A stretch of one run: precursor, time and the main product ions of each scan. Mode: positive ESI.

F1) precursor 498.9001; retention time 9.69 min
90.982,231
101.070,46
109.000,49
158.968,447
182.896,68
184.893,155
204.995,63
208.981,46
216.912,53
226.954,1000
233.026,61
234.929,68
252.880,44
262.054,51
294.910,70
294.939,182
296.953,68
355.296,68
362.934,73
384.946,75
391.166,53
399.258,87
457.287,49
495.570,117
497.355,39

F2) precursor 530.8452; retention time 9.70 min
90.982,252
132.993,39
158.968,247
159.971,56
184.893,34
191.910,31
226.915,49
226.955,1000
227.962,73
232.945,34
254.287,38
275.011,32
284.811,41
294.942,118
303.224,41
312.835,38
331.169,32
333.325,36
349.195,31
362.938,36
393.196,39
394.939,31
395.153,55
396.887,43
408.790,32
418.967,41
446.979,32
464.920,36
492.032,38
505.932,31
528.992,31
529.245,38
529.327,41
530.851,34

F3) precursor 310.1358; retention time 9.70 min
95.089,274
107.972,263
123.089,295
134.024,326
137.064,347
158.969,189
172.985,189
184.890,168
240.868,252
242.845,242
243.944,263
244.837,210
265.100,316
271.221,179
271.842,316
308.144,232
308.303,200
310.139,1000

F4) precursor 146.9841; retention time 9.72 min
122.973,31
123.945,47
123.971,1000
133.967,127
146.987,320

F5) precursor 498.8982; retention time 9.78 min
90.983,339
100.085,49
147.015,35
158.969,575
173.087,40
176.087,40
191.979,37
202.900,37
226.905,37
226.953,1000
229.049,38
244.983,49
261.047,38
272.968,49
292.973,37
294.934,51
298.974,44
320.866,58
335.090,42
341.651,54
343.200,45
350.998,44
356.959,31
361.050,40
362.921,191
429.137,37
430.799,37
430.920,38
431.997,49
436.980,47
451.959,35
452.862,35
476.976,42
496.549,40
496.587,44
497.173,38

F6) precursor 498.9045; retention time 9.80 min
90.983,383
108.996,32
116.994,47
158.936,35
158.968,507
160.990,47
168.997,42
183.074,40
184.899,40
185.885,44
212.123,32
216.927,35
226.900,130
226.954,1000
227.960,86
266.987,42
284.806,44
294.915,33
297.990,53
361.245,58
362.853,42
362.926,118
384.435,46
388.857,42
433.171,56
451.150,44
452.175,35
453.002,49
459.702,46
496.236,39
496.573,44
497.313,35

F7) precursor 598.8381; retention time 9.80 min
90.984,266
91.972,85
158.968,435
200.952,49
226.955,1000
228.964,54
230.990,47
254.285,56
263.994,49
272.280,52
285.306,73
294.938,202
324.917,61
324.999,47
325.029,64
328.839,66
342.273,47
362.853,61
362.926,303
363.935,71
394.928,47
402.018,49
441.267,64
462.857,59
464.885,45
464.915,52
465.038,80
524.938,68
528.408,54
528.959,80
530.005,61
534.975,82
557.498,56
559.517,75
596.400,108
596.486,59

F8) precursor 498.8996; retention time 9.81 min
90.983,444
146.952,63
158.968,525
170.025,46
184.902,59
226.882,35
226.902,37
226.955,1000
232.909,59
292.040,42
294.938,77
298.972,63
315.940,55
326.877,59
353.701,59
362.926,320
363.920,37
365.015,48
371.174,50
388.854,39
428.969,53
430.909,37
432.005,46
432.971,48
434.054,37
448.989,44
463.532,44
495.603,55
496.539,94

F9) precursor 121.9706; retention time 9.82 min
80.949,68
95.065,79
121.971,1000

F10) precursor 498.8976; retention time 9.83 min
90.984,286
101.078,128
156.990,39
158.968,464
162.024,48
163.005,39
178.163,37
184.897,41
190.887,56
225.999,32
226.954,1000
227.962,80
238.115,45
255.138,32
293.064,39
294.945,65
330.961,37
362.871,39
362.894,32
362.923,161
364.983,50
366.141,41
381.941,41
388.854,32
410.962,46
431.845,33
456.843,35

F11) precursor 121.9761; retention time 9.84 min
80.948,1000

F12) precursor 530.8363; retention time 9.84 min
90.983,372
158.968,267
226.955,1000
227.960,48
228.960,36
294.936,57
359.226,31
362.925,80

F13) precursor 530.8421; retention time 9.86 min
90.984,164
158.969,133
226.955,1000
294.947,55
362.928,53
404.908,30

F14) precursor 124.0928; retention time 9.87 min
82.075,19
83.067,14
83.890,10
107.064,15
109.945,19
122.077,14
124.093,1000

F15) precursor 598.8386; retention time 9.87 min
90.983,250
158.927,53
158.946,41
158.967,245
162.025,45
163.008,41
184.879,43
186.902,35
192.918,41
195.155,35
196.997,59
200.955,131
209.070,82
226.953,1000
256.905,47
258.880,43
278.010,39
293.034,45
294.942,194
295.916,72
295.953,41
298.000,57
362.830,35
362.932,489
363.928,35
365.178,43
394.887,37
430.771,51
430.911,80
458.131,63
462.941,86
530.044,43
531.896,49
533.861,37
542.915,37
556.786,51

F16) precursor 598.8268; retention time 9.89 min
90.985,240
120.991,45
132.998,45
155.984,45
158.882,51
158.970,381
200.955,149
213.986,93
226.912,73
226.955,1000
227.959,76
257.006,45
258.926,78
260.888,51
263.059,48
268.947,56
294.937,144
299.160,56
325.127,48
332.920,51
362.924,356
364.894,51
370.241,61
391.959,51
394.835,71
396.383,56
397.050,51
416.953,61
430.918,344
459.757,56
462.855,81
469.360,51
470.257,51
470.987,81
488.825,51
532.875,53

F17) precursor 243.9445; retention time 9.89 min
85.108,121
90.982,51
107.973,270
136.969,63
174.939,51
175.934,51
184.004,79
185.082,54
200.127,83
202.091,83
242.191,89
242.286,1000

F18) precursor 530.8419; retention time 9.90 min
90.983,189
122.990,34
141.037,34
158.969,214
191.023,40
226.955,1000
294.945,36
528.259,37

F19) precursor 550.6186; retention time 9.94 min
90.984,208
115.968,167
140.977,158
176.035,158
177.112,158
181.950,175
184.891,225
213.010,192
216.935,208
226.949,283
229.123,233
243.948,458
248.984,175
278.286,275
296.965,208
298.347,1000
299.347,192
305.913,167
343.232,158
345.096,150
345.254,175
363.856,233
364.888,158
386.925,233
389.172,150
393.307,167
397.012,175
408.696,317
412.008,158
424.182,192
461.261,158
461.951,192
482.241,192
484.985,258
528.992,225
548.944,183

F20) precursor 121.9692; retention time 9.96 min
90.500,1000

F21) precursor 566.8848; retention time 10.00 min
90.987,120
119.092,51
158.969,637
184.895,115
226.954,1000
229.039,59
262.253,51
263.251,53
263.958,48
294.911,51
294.934,88
295.938,61
309.134,48
310.232,56
310.309,104
312.289,51
327.332,91
328.271,51
328.342,80
362.928,304
362.978,75
396.826,48
400.999,64
414.388,99
430.914,363
437.177,53
476.919,48
497.002,51
498.895,61
498.948,64
499.390,51
520.015,69
523.909,53
526.058,64
537.405,75
564.598,51

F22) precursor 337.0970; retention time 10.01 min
80.954,744
82.954,744
90.985,558
117.964,465
135.009,698
190.912,372
205.121,651
226.956,1000
250.189,744
258.936,372
268.069,419
268.957,674
269.150,744
278.249,465
280.261,512
313.112,488
335.220,791
335.261,419
335.349,558

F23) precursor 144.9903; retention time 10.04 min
121.952,49
121.972,1000
123.969,68
131.967,156
144.987,348

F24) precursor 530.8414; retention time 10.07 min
90.983,128
132.989,37
158.969,334
226.954,1000
227.983,34
244.967,34
294.938,37
326.943,48
414.882,31
462.988,38
530.842,65

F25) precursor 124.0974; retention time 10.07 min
81.077,277
83.067,1000
84.050,235
100.958,269
105.962,210

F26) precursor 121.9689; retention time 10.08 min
80.955,1000

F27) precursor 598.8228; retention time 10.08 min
90.982,176
158.969,220
184.987,34
191.073,33
200.927,36
200.954,89
203.029,38
226.956,1000
227.956,103
294.939,79
295.090,31
312.010,36
329.180,34
336.928,33
347.025,33
352.786,33
362.925,282
364.823,34
393.977,34
397.068,33
404.900,34
408.246,33
430.926,51
483.863,36
491.957,31
504.953,33
529.459,36
533.302,48
553.907,33
580.538,36
586.545,49
595.859,59
596.491,49

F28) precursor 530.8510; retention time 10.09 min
90.984,273
158.968,319
208.881,39
226.956,1000
227.962,60
296.986,38
304.288,33
362.928,48
528.950,31

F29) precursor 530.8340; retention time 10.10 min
90.984,247
158.969,189
199.995,30
226.955,1000
227.954,47
294.946,36
362.929,66
465.446,30

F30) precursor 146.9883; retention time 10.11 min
119.980,32
121.970,52
122.975,69
123.970,1000
133.964,121
146.987,235

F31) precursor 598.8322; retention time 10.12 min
80.956,54
90.984,170
125.098,45
132.997,37
158.967,142
179.112,45
199.069,51
200.958,54
226.001,36
226.955,1000
227.962,39
238.902,49
254.882,39
254.987,51
270.972,37
294.940,183
296.948,49
307.908,49
312.322,45
324.971,37
326.919,52
328.898,66
347.784,47
356.926,45
362.923,183
364.934,47
421.897,36
430.920,90
447.906,37
485.941,54
533.050,37
552.955,54
554.954,36
555.033,49
558.000,45
595.356,39

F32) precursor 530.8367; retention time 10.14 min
90.985,242
105.009,36
158.968,436
175.037,49
184.885,39
226.902,31
226.955,1000
227.955,72
228.961,64
243.937,47
264.184,40
294.945,32
326.944,47
358.963,40
416.911,50

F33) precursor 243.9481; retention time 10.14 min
90.986,180
99.121,71
107.974,177
124.983,65
161.971,50
201.127,59
203.007,77
242.288,1000

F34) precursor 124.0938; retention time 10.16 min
83.063,7
105.967,6
124.093,1000

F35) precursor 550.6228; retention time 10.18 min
82.113,13
90.983,19
132.992,15
173.942,11
175.036,13
190.980,14
216.924,22
234.016,15
240.175,11
243.946,76
254.948,19
257.014,17
298.309,13
298.351,97
299.354,28
300.992,11
311.144,14
312.115,11
330.067,14
365.015,13
418.949,13
419.004,17
455.790,12
461.321,21
466.979,13
481.002,16
485.530,22
509.013,15
511.987,16
536.445,14
536.549,13
547.300,11
548.475,12
548.596,27
548.969,16
550.629,1000

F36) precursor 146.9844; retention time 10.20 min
121.972,117
122.975,88
123.970,1000
133.965,66
146.985,335

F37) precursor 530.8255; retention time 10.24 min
90.983,198
91.981,33
128.960,35
158.969,305
161.114,35
192.898,34
226.921,43
226.955,1000
227.966,68
249.067,30
257.045,52
294.942,45
326.945,55
362.926,44
363.929,38

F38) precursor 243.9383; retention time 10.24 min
85.107,50
90.987,68
106.959,74
107.974,226
118.977,50
134.989,84
142.091,59
238.881,71
242.246,111
242.287,1000

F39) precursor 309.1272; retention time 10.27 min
90.984,1000
122.976,462
124.093,692
126.981,590
170.967,564
195.970,513
237.109,487
307.091,410
307.230,718

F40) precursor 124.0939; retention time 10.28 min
83.070,16
107.069,21
124.093,1000

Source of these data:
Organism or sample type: Homo sapiens
Mass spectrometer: impact
Clinical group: healthy
Method: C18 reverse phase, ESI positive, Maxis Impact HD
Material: feces
Extract: ethanol-water (9:1)
Time: day 12
Data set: Malawi Legume Study
